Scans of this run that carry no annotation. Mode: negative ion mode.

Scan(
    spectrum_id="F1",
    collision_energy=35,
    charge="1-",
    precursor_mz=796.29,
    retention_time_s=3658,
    ms2={254.11: 80, 325.24: 26, 383.23: 44, 408.21: 21, 417.17: 36, 434.37: 21, 452.27: 47, 470.39: 23, 486.22: 45, 502.21: 21, 504.27: 39, 580.19: 34, 667.38: 154, 709.47: 38, 734.44: 102, 752.53: 27, 760.26: 88, 778.26: 999}
)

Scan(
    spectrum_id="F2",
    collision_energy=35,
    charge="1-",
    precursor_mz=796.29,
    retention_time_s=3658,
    ms2={254.13: 46, 286.16: 31, 383.31: 45, 452.20: 60, 470.25: 56, 486.24: 39, 504.28: 53, 580.16: 42, 649.29: 39, 667.42: 136, 668.42: 36, 709.31: 77, 734.34: 83, 735.42: 59, 752.36: 40, 760.38: 67, 778.30: 999, 779.40: 370}
)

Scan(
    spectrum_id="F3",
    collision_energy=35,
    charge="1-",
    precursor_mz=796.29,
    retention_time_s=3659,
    ms2={254.10: 40, 383.27: 54, 426.12: 43, 452.15: 68, 486.26: 80, 504.22: 122, 581.08: 41, 667.38: 57, 668.39: 96, 669.36: 82, 710.33: 60, 711.39: 44, 735.40: 85, 736.30: 64, 761.32: 49, 762.38: 44, 779.34: 999, 780.34: 582}
)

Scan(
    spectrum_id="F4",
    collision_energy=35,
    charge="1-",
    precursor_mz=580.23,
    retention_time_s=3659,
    ms2={179.09: 182, 254.15: 389, 272.12: 472, 287.83: 86, 304.12: 300, 306.15: 114, 307.31: 291, 320.18: 617, 357.33: 91, 365.50: 75, 461.37: 78, 484.23: 303, 484.99: 65, 502.19: 78, 518.28: 339, 536.30: 999, 548.34: 272, 562.24: 263}
)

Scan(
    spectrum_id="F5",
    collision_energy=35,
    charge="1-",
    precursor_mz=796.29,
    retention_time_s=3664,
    ms2={254.10: 60, 286.13: 29, 323.21: 34, 417.36: 37, 426.28: 27, 452.16: 53, 470.19: 46, 486.24: 37, 504.23: 54, 580.17: 28, 649.36: 34, 667.36: 124, 670.35: 29, 709.27: 59, 734.31: 116, 752.27: 50, 760.34: 106, 778.30: 999}
)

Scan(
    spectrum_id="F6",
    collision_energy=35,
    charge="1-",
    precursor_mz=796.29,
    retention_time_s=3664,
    ms2={254.18: 59, 323.14: 37, 417.25: 30, 452.21: 59, 470.24: 31, 486.31: 41, 504.32: 33, 580.21: 36, 649.33: 38, 667.37: 139, 668.34: 30, 709.33: 50, 734.42: 88, 735.41: 41, 760.28: 68, 761.33: 35, 778.34: 999, 779.34: 348}
)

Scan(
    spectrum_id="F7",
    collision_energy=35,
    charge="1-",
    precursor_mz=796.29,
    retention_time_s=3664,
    ms2={254.03: 33, 378.19: 37, 417.13: 36, 418.19: 34, 452.29: 36, 486.26: 76, 504.27: 135, 540.17: 56, 668.30: 155, 669.38: 61, 710.32: 56, 711.48: 38, 735.24: 61, 736.36: 83, 761.29: 45, 762.25: 42, 779.32: 999, 780.45: 578}
)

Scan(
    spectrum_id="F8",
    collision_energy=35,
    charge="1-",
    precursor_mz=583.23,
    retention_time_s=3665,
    ms2={209.17: 67, 225.09: 267, 253.14: 999, 271.04: 176, 306.10: 75, 307.16: 41, 521.29: 23, 539.36: 31, 564.48: 37, 565.28: 102}
)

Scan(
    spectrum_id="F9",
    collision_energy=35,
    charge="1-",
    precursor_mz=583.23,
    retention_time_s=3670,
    ms2={209.06: 21, 225.09: 161, 253.03: 999, 254.19: 37, 271.10: 181, 272.24: 44, 306.19: 61, 565.05: 89}
)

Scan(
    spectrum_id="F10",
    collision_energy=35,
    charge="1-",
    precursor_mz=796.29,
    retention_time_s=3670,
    ms2={285.99: 42, 383.17: 45, 390.06: 53, 408.46: 42, 452.30: 91, 470.21: 47, 486.28: 51, 504.30: 89, 667.31: 173, 668.42: 87, 709.31: 63, 734.36: 96, 735.42: 92, 752.36: 64, 753.29: 57, 761.23: 80, 778.30: 999, 779.39: 755}
)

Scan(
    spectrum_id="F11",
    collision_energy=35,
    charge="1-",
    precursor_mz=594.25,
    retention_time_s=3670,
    ms2={179.08: 57, 210.11: 50, 254.17: 269, 272.17: 823, 284.19: 50, 286.35: 44, 289.22: 44, 302.26: 72, 318.08: 115, 321.13: 979, 336.14: 999, 442.13: 109, 465.08: 80, 534.16: 53, 547.43: 44, 550.47: 61, 562.23: 168, 576.34: 364}
)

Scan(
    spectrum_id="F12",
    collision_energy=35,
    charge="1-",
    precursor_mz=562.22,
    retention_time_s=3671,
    ms2={179.10: 128, 254.04: 402, 269.11: 731, 272.15: 999, 275.25: 510, 288.07: 105, 289.20: 173, 304.10: 180, 306.10: 172, 307.33: 163, 320.18: 162, 418.37: 161, 431.27: 127, 484.36: 261, 500.28: 131, 516.21: 262, 518.33: 317, 544.28: 597}
)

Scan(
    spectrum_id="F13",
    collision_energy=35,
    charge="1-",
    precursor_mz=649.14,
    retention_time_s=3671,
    ms2={272.16: 43, 326.22: 37, 441.29: 23, 504.25: 25, 513.56: 21, 522.35: 28, 587.26: 22, 589.49: 23, 594.28: 46, 603.47: 22, 605.22: 999, 631.39: 25, 645.39: 38}
)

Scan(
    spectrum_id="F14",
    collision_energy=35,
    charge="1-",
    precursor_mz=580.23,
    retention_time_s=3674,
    ms2={179.09: 135, 210.06: 80, 254.11: 509, 272.16: 999, 279.22: 69, 288.10: 85, 289.20: 81, 304.11: 145, 306.19: 215, 307.25: 709, 320.24: 61, 332.44: 78, 502.45: 88, 518.32: 143, 535.88: 111, 548.23: 222, 561.68: 190, 562.40: 196}
)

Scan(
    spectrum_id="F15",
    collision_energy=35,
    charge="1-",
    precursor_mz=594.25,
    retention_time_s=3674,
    ms2={173.09: 39, 179.11: 69, 254.05: 154, 272.22: 731, 284.23: 47, 302.20: 114, 306.19: 58, 318.08: 83, 321.28: 637, 336.23: 999, 418.41: 38, 465.26: 53, 516.26: 50, 544.27: 44, 550.02: 56, 562.25: 75, 576.20: 245, 576.87: 59}
)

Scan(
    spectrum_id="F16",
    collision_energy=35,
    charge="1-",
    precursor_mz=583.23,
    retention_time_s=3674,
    ms2={178.05: 20, 225.09: 229, 253.14: 999, 271.04: 230, 272.21: 26, 307.15: 26, 565.36: 91}
)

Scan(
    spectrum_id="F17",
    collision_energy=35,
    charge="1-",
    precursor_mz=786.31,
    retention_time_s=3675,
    ms2={288.22: 55, 306.22: 523, 315.19: 211, 455.27: 40, 456.18: 28, 560.32: 189, 604.30: 30, 618.29: 61, 635.89: 273, 636.49: 999, 657.87: 48, 722.02: 32, 736.26: 63, 742.57: 73, 754.09: 433, 754.71: 52, 768.49: 62, 786.39: 62}
)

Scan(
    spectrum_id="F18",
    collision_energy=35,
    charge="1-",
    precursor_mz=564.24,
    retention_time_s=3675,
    ms2={179.01: 82, 210.19: 119, 254.18: 749, 269.08: 727, 270.12: 956, 271.63: 100, 272.26: 729, 291.14: 348, 306.07: 999, 308.29: 90, 385.23: 118, 386.11: 99, 401.38: 93, 420.24: 200, 432.18: 190, 471.34: 88, 520.33: 249, 546.37: 420}
)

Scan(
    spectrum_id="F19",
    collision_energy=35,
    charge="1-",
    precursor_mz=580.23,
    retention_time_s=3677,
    ms2={179.10: 138, 191.99: 41, 210.12: 71, 233.49: 35, 245.20: 41, 254.07: 412, 272.19: 999, 288.09: 80, 304.15: 101, 306.09: 189, 307.28: 683, 373.35: 39, 433.50: 44, 451.34: 46, 517.23: 39, 536.10: 118, 548.35: 41, 562.27: 245}
)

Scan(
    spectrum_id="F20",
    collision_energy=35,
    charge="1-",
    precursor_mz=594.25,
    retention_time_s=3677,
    ms2={179.00: 27, 254.13: 186, 272.19: 444, 302.11: 100, 306.14: 87, 318.12: 59, 321.21: 368, 336.14: 999, 418.41: 28, 442.16: 58, 516.39: 27, 548.41: 28, 549.52: 27, 550.43: 58, 562.18: 26, 563.23: 27, 575.60: 42, 576.29: 131}
)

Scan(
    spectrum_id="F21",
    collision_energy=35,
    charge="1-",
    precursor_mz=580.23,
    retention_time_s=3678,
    ms2={179.12: 110, 253.03: 197, 254.10: 766, 255.26: 225, 272.10: 999, 273.10: 311, 304.28: 87, 306.13: 229, 307.13: 469, 308.24: 401, 320.59: 81, 374.03: 84, 434.40: 101, 452.38: 87, 536.95: 466, 545.34: 81, 562.17: 253, 563.27: 579}
)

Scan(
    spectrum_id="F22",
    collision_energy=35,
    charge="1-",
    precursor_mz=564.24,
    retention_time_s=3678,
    ms2={254.09: 356, 269.09: 440, 270.15: 675, 272.05: 999, 286.22: 55, 288.19: 83, 291.20: 276, 306.18: 804, 309.26: 51, 385.72: 106, 386.44: 57, 420.48: 60, 432.27: 150, 459.67: 54, 486.51: 109, 518.53: 58, 520.35: 103, 546.32: 239}
)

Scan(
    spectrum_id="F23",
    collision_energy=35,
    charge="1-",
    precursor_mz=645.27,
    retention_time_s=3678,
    ms2={601.44: 999, 627.54: 23}
)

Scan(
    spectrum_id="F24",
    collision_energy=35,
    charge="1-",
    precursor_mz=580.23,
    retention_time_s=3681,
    ms2={179.04: 125, 210.01: 47, 233.05: 36, 254.06: 406, 272.22: 999, 288.10: 38, 304.27: 149, 306.15: 186, 307.17: 678, 325.37: 60, 332.18: 57, 355.10: 50, 373.45: 37, 405.30: 44, 417.33: 66, 533.49: 38, 536.31: 141, 562.40: 287}
)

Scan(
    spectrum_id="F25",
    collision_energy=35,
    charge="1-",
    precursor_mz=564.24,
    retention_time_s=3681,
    ms2={178.93: 63, 210.13: 117, 254.16: 533, 269.01: 449, 270.16: 618, 272.17: 999, 291.22: 385, 306.13: 764, 386.25: 76, 420.24: 88, 431.15: 92, 432.29: 133, 435.33: 76, 468.31: 60, 520.37: 107, 528.30: 69, 545.40: 72, 546.35: 184}
)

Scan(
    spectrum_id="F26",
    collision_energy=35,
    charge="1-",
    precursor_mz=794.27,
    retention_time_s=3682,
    ms2={408.23: 44, 452.12: 42, 458.25: 51, 470.28: 51, 486.21: 43, 502.10: 129, 504.31: 99, 518.22: 123, 536.18: 395, 569.59: 81, 570.66: 38, 613.52: 165, 631.52: 999, 632.53: 404, 665.23: 70, 673.66: 40, 750.26: 66, 776.34: 204}
)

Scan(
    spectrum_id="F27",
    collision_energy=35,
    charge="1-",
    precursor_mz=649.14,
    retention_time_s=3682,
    ms2={313.17: 24, 375.20: 30, 463.38: 50, 484.13: 24, 487.22: 25, 499.83: 23, 553.26: 30, 603.53: 38, 605.24: 999, 612.13: 38, 627.62: 36, 630.32: 80, 631.22: 42, 632.39: 32}
)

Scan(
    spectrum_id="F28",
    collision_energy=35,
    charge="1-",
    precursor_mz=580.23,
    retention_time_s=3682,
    ms2={179.25: 117, 210.03: 139, 253.28: 195, 254.23: 392, 272.11: 999, 273.23: 245, 288.71: 123, 304.38: 142, 305.46: 119, 306.20: 106, 307.15: 431, 308.26: 529, 374.43: 103, 452.28: 114, 535.40: 90, 537.40: 95, 562.25: 306, 563.43: 493}
)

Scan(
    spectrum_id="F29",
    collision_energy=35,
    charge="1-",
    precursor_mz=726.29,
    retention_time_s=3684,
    ms2={254.18: 52, 272.15: 91, 288.19: 30, 306.08: 824, 358.21: 21, 360.15: 65, 376.21: 84, 378.20: 176, 406.22: 25, 447.04: 29, 449.11: 26, 450.20: 71, 468.20: 999, 564.19: 144, 618.31: 21, 636.36: 48, 707.26: 28, 708.21: 29}
)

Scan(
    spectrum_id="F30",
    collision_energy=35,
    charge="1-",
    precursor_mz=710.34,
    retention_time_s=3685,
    ms2={271.93: 148, 306.16: 999, 329.96: 124, 415.80: 126, 505.86: 109, 546.35: 367, 561.17: 161, 581.62: 93, 597.10: 136, 630.40: 234, 656.39: 199, 665.93: 498, 666.59: 310, 679.99: 96, 688.01: 302, 690.73: 247, 691.41: 566, 692.39: 717}
)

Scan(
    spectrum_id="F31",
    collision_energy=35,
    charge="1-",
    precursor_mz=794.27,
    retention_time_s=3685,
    ms2={435.07: 22, 502.25: 23, 504.21: 31, 518.28: 32, 536.26: 111, 569.54: 76, 570.57: 37, 613.48: 99, 614.55: 61, 631.48: 999, 632.55: 439, 665.27: 33, 673.52: 44, 674.54: 29, 776.41: 59}
)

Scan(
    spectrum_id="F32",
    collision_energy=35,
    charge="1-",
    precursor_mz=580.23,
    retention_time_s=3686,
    ms2={210.10: 98, 250.25: 113, 253.07: 256, 254.08: 565, 255.23: 371, 272.21: 999, 273.19: 402, 306.21: 111, 307.25: 390, 308.24: 449, 333.30: 87, 434.17: 205, 476.54: 93, 535.05: 95, 536.63: 174, 537.47: 127, 562.43: 163, 563.25: 725}
)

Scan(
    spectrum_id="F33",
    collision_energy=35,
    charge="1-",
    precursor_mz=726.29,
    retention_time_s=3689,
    ms2={254.13: 57, 272.08: 85, 288.20: 46, 306.12: 714, 358.17: 30, 360.24: 26, 376.15: 45, 378.28: 176, 447.11: 21, 450.24: 46, 468.18: 999, 564.30: 98, 636.31: 72, 707.20: 22, 708.24: 20}
)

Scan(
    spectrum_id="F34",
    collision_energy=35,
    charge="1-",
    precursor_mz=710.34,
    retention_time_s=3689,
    ms2={272.23: 257, 306.06: 999, 307.07: 95, 384.31: 109, 427.07: 117, 468.30: 114, 519.36: 104, 545.41: 284, 546.23: 773, 614.46: 115, 621.46: 102, 641.90: 109, 658.44: 169, 663.97: 125, 665.61: 107, 666.59: 182, 691.35: 754, 692.45: 639}
)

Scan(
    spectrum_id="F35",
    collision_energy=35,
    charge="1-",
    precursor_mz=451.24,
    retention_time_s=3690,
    ms2={145.03: 100, 223.09: 69, 239.99: 27, 241.15: 149, 261.11: 62, 267.15: 30, 281.13: 90, 282.22: 66, 299.14: 999, 357.42: 27, 375.41: 73, 389.31: 22, 401.19: 33, 402.40: 29, 407.32: 24, 433.25: 636, 434.33: 125}
)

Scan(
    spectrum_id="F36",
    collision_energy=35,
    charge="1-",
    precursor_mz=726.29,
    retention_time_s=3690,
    ms2={254.16: 48, 272.19: 71, 288.18: 28, 306.11: 695, 307.25: 38, 358.28: 29, 360.04: 39, 376.24: 64, 378.23: 177, 379.32: 24, 450.24: 87, 468.20: 999, 469.29: 90, 564.19: 102, 565.30: 23, 636.24: 58, 708.31: 33}
)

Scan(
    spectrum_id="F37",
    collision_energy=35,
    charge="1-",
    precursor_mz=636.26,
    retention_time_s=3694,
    ms2={249.15: 30, 326.20: 26, 344.25: 83, 360.21: 56, 378.17: 999, 618.41: 23}
)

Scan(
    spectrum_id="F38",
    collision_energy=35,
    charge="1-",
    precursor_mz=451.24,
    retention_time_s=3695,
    ms2={145.06: 80, 223.18: 113, 239.30: 24, 240.26: 21, 241.14: 151, 249.23: 21, 261.21: 46, 267.04: 35, 281.10: 84, 282.12: 31, 299.21: 999, 357.29: 37, 375.27: 76, 401.28: 53, 402.34: 42, 419.24: 63, 433.24: 634, 434.24: 145}
)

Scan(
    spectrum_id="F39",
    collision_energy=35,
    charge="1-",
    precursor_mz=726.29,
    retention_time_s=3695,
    ms2={254.14: 52, 272.20: 67, 288.21: 42, 306.13: 723, 358.22: 29, 360.11: 50, 376.26: 46, 378.13: 191, 450.33: 61, 468.26: 999, 564.37: 106, 636.31: 41, 708.30: 23}
)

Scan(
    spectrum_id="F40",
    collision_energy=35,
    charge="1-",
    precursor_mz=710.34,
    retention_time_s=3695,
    ms2={254.33: 84, 287.92: 66, 306.13: 912, 326.24: 65, 509.46: 68, 529.91: 70, 543.07: 77, 545.11: 363, 546.26: 341, 548.08: 80, 563.41: 87, 581.25: 70, 592.34: 59, 647.16: 94, 648.69: 121, 666.05: 98, 691.31: 999, 692.40: 608}
)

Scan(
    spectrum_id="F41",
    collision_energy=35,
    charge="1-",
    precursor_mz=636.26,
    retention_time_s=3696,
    ms2={215.00: 20, 249.10: 36, 326.22: 32, 344.18: 102, 345.27: 69, 360.24: 39, 361.24: 26, 378.17: 999, 379.25: 560, 507.47: 20, 593.42: 28, 619.42: 70}
)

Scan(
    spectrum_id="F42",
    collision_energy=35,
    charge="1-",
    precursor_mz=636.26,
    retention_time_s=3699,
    ms2={249.17: 29, 344.25: 97, 360.12: 43, 378.16: 999}
)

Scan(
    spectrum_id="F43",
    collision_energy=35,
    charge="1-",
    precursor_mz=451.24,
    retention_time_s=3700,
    ms2={145.09: 85, 223.19: 63, 240.05: 23, 241.09: 145, 267.13: 27, 281.17: 90, 282.24: 59, 299.15: 999, 357.43: 53, 375.35: 71, 401.30: 24, 402.39: 23, 407.51: 24, 419.25: 26, 433.26: 606, 434.40: 134}
)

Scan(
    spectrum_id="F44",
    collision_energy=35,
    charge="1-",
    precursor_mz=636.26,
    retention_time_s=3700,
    ms2={215.18: 27, 249.06: 26, 308.92: 22, 326.22: 35, 344.32: 95, 345.25: 97, 360.17: 57, 361.14: 53, 378.17: 999, 379.20: 682, 508.41: 31, 593.55: 27, 619.35: 69}
)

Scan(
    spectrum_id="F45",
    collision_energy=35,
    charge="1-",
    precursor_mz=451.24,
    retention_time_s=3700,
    ms2={145.01: 90, 223.18: 61, 240.28: 22, 241.15: 144, 242.10: 24, 261.29: 25, 267.08: 34, 281.18: 73, 282.20: 58, 299.13: 999, 300.18: 224, 357.48: 27, 375.25: 48, 376.37: 26, 402.34: 32, 433.25: 545, 434.26: 338, 435.32: 43}
)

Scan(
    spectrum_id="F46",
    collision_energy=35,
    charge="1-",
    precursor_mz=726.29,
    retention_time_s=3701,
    ms2={254.17: 69, 272.09: 73, 288.11: 32, 306.09: 733, 307.19: 65, 360.20: 30, 376.27: 50, 378.22: 181, 450.31: 66, 468.18: 999, 469.33: 121, 564.30: 111, 565.51: 26, 636.36: 44, 637.23: 21, 708.38: 46}
)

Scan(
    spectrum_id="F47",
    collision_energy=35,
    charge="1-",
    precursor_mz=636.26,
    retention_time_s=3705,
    ms2={215.10: 21, 249.13: 24, 326.09: 29, 344.23: 87, 360.21: 62, 378.15: 999}
)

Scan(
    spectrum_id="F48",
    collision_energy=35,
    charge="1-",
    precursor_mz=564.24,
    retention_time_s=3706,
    ms2={178.97: 21, 254.11: 110, 269.13: 72, 270.19: 54, 272.09: 86, 288.08: 53, 306.10: 999, 546.22: 32}
)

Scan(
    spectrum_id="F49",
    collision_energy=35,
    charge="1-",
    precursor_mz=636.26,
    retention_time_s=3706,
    ms2={215.09: 31, 249.03: 28, 309.26: 23, 326.20: 28, 344.11: 102, 345.19: 38, 360.17: 35, 361.22: 30, 378.17: 999, 379.25: 549, 507.45: 20, 593.29: 48, 618.41: 25, 619.39: 38}
)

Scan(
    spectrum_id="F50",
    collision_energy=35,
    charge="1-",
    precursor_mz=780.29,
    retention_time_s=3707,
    ms2={254.11: 84, 375.26: 54, 417.22: 125, 442.29: 196, 451.79: 56, 460.31: 86, 468.23: 56, 470.19: 70, 486.28: 442, 504.32: 517, 564.26: 93, 582.34: 47, 617.26: 66, 651.27: 186, 728.27: 108, 746.45: 47, 761.81: 168, 762.44: 999}
)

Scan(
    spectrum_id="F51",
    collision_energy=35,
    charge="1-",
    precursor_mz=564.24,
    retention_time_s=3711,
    ms2={210.09: 21, 254.04: 72, 269.17: 20, 270.21: 20, 272.11: 75, 288.11: 51, 306.08: 999}
)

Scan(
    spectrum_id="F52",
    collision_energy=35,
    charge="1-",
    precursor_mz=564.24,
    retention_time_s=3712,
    ms2={179.12: 22, 210.05: 20, 254.09: 69, 255.07: 37, 272.00: 106, 273.10: 30, 288.18: 44, 289.10: 30, 306.08: 999, 307.15: 391, 521.47: 26, 546.13: 24}
)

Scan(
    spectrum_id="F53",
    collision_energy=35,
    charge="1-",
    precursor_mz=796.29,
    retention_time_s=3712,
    ms2={254.13: 49, 375.16: 41, 417.32: 101, 424.31: 39, 442.33: 91, 452.22: 79, 460.25: 39, 468.19: 57, 470.33: 107, 486.31: 429, 504.30: 823, 546.22: 71, 564.28: 49, 633.27: 109, 667.40: 183, 744.30: 150, 762.33: 226, 778.30: 999}
)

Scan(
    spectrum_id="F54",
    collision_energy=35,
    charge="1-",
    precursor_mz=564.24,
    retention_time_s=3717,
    ms2={179.09: 27, 210.23: 22, 254.15: 99, 272.16: 86, 288.09: 56, 306.10: 999, 546.36: 47}
)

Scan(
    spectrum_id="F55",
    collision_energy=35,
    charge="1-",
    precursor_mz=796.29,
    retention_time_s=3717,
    ms2={254.13: 75, 378.27: 36, 417.23: 121, 442.38: 133, 452.29: 61, 460.30: 61, 468.21: 61, 470.26: 61, 486.30: 567, 504.25: 888, 546.43: 41, 564.42: 76, 633.44: 116, 667.48: 123, 744.35: 173, 760.39: 67, 762.40: 336, 778.28: 999}
)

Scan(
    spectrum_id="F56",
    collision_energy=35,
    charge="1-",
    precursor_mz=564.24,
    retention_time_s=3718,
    ms2={179.08: 23, 254.16: 116, 272.19: 105, 288.19: 60, 306.13: 999, 307.21: 147, 546.31: 53, 547.40: 28}
)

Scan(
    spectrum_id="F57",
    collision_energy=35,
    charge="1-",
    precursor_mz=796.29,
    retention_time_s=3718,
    ms2={254.18: 65, 417.25: 139, 442.17: 103, 452.22: 71, 460.29: 82, 486.22: 540, 487.26: 132, 504.25: 990, 505.39: 183, 546.28: 71, 633.30: 62, 667.38: 135, 744.33: 132, 745.42: 59, 762.34: 235, 763.42: 138, 778.30: 999, 779.33: 457}
)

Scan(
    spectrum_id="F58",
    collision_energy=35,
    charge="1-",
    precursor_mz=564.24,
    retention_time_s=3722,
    ms2={179.05: 38, 254.10: 138, 255.12: 36, 272.15: 127, 273.07: 49, 288.12: 72, 289.15: 25, 306.12: 999, 307.11: 337, 332.26: 21, 546.34: 76, 547.37: 41}
)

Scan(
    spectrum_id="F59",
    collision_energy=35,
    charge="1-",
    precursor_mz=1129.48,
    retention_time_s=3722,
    ms2={735.23: 999, 950.56: 219, 1005.43: 713, 1065.05: 589}
)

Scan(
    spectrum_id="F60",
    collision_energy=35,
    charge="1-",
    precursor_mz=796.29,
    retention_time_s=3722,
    ms2={254.11: 57, 323.12: 47, 357.26: 37, 417.35: 125, 442.21: 125, 452.32: 99, 460.23: 56, 468.23: 56, 470.24: 95, 486.18: 492, 504.23: 901, 546.33: 64, 633.31: 112, 667.32: 192, 734.42: 40, 744.46: 141, 762.42: 306, 778.32: 999}
)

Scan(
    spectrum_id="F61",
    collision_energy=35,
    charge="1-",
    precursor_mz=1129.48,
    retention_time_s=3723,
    ms2={564.41: 162, 599.16: 360, 709.09: 155, 805.70: 163, 828.62: 391, 853.69: 138, 871.30: 439, 872.44: 999, 880.56: 138, 899.83: 424, 979.60: 152, 1001.41: 615, 1055.46: 372, 1068.49: 400, 1070.46: 546, 1080.04: 250, 1086.68: 125, 1112.55: 359}
)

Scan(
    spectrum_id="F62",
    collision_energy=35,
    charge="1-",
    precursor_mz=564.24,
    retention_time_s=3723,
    ms2={210.21: 42, 254.17: 89, 255.10: 35, 256.20: 29, 272.25: 155, 273.18: 56, 274.16: 39, 288.14: 46, 289.09: 25, 290.25: 59, 306.10: 330, 307.11: 415, 308.15: 999, 332.20: 25, 512.32: 23, 547.60: 25, 548.42: 76}
)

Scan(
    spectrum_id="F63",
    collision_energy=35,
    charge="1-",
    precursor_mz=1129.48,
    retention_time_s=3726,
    ms2={452.38: 101, 469.32: 219, 565.64: 999, 776.09: 77, 779.38: 72, 796.57: 379, 828.55: 132, 854.39: 619, 855.43: 133, 864.38: 231, 872.46: 66, 1000.47: 141, 1001.45: 169, 1034.60: 341, 1085.93: 102, 1112.84: 611}
)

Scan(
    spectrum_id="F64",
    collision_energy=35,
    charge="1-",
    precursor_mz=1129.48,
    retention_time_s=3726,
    ms2={513.22: 209, 563.77: 452, 564.42: 252, 566.23: 266, 746.32: 174, 810.38: 389, 827.11: 442, 854.45: 689, 871.37: 475, 872.57: 999, 873.31: 542, 888.96: 519, 1000.19: 195, 1001.34: 231, 1072.03: 225, 1086.49: 870, 1087.46: 237, 1112.11: 584}
)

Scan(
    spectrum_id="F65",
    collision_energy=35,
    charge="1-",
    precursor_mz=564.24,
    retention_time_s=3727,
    ms2={179.07: 45, 210.13: 33, 254.07: 136, 255.16: 46, 256.10: 30, 272.22: 139, 273.17: 57, 274.13: 45, 288.05: 27, 289.30: 25, 290.06: 58, 306.14: 526, 307.15: 503, 308.09: 999, 436.22: 23, 513.05: 26, 547.33: 100, 548.23: 97}
)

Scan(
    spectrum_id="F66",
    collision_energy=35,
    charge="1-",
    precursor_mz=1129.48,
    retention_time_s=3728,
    ms2={827.26: 999}
)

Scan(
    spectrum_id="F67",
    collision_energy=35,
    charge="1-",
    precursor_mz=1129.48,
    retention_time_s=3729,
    ms2={503.35: 355, 530.20: 999, 854.15: 889, 872.00: 181, 1086.81: 824, 1112.59: 856}
)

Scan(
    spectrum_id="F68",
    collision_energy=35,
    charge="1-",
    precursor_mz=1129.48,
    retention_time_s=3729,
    ms2={404.76: 178, 406.50: 301, 503.08: 251, 545.10: 616, 564.30: 278, 565.30: 157, 600.34: 196, 822.68: 478, 828.64: 333, 872.38: 603, 873.39: 594, 922.55: 195, 933.69: 250, 1086.83: 345, 1087.54: 999, 1091.99: 404, 1105.21: 342, 1112.13: 719}
)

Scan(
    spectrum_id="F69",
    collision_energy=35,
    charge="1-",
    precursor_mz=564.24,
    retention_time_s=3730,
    ms2={166.88: 25, 178.94: 44, 179.98: 21, 254.09: 168, 255.00: 49, 256.30: 37, 272.06: 109, 273.11: 75, 274.17: 51, 290.25: 66, 306.10: 342, 307.12: 442, 308.17: 999, 522.39: 42, 532.44: 34, 547.33: 58, 548.39: 102}
)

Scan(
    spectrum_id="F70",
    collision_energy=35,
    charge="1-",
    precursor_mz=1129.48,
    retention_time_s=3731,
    ms2={383.58: 282, 690.46: 129, 744.58: 113, 780.71: 194, 822.68: 195, 828.29: 384, 854.35: 293, 855.84: 283, 862.50: 232, 871.78: 178, 872.57: 107, 873.44: 869, 919.79: 135, 1043.72: 187, 1112.11: 999, 1113.63: 278}
)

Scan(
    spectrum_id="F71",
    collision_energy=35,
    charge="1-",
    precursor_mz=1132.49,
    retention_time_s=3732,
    ms2={385.41: 66, 418.99: 58, 443.01: 31, 723.29: 152, 823.19: 164, 873.37: 77, 922.34: 56, 1087.61: 150, 1088.65: 178, 1111.59: 303, 1112.23: 999, 1114.57: 260}
)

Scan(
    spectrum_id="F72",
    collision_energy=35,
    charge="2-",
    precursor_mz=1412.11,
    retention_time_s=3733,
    ms2={827.15: 111, 1199.81: 999}
)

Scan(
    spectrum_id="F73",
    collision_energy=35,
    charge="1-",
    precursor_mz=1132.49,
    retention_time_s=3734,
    ms2={502.60: 130, 545.54: 85, 566.55: 199, 710.23: 92, 825.48: 60, 839.35: 63, 853.46: 61, 856.14: 82, 872.30: 398, 873.18: 311, 874.50: 162, 920.11: 333, 1074.46: 152, 1088.38: 110, 1111.91: 999, 1113.26: 438, 1114.72: 335, 1132.24: 106}
)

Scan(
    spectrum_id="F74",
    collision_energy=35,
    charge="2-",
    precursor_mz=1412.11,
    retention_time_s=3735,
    ms2={1375.30: 999}
)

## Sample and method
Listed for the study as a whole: Petroselinum crispum, blank sample
Instrument: LTQ-FT (Thermo Fisher Scientific)
Sample: organism: Petroselinum crispum; tissue: root; cultivar: Paramount
Title: LC-MS analysis of parsley
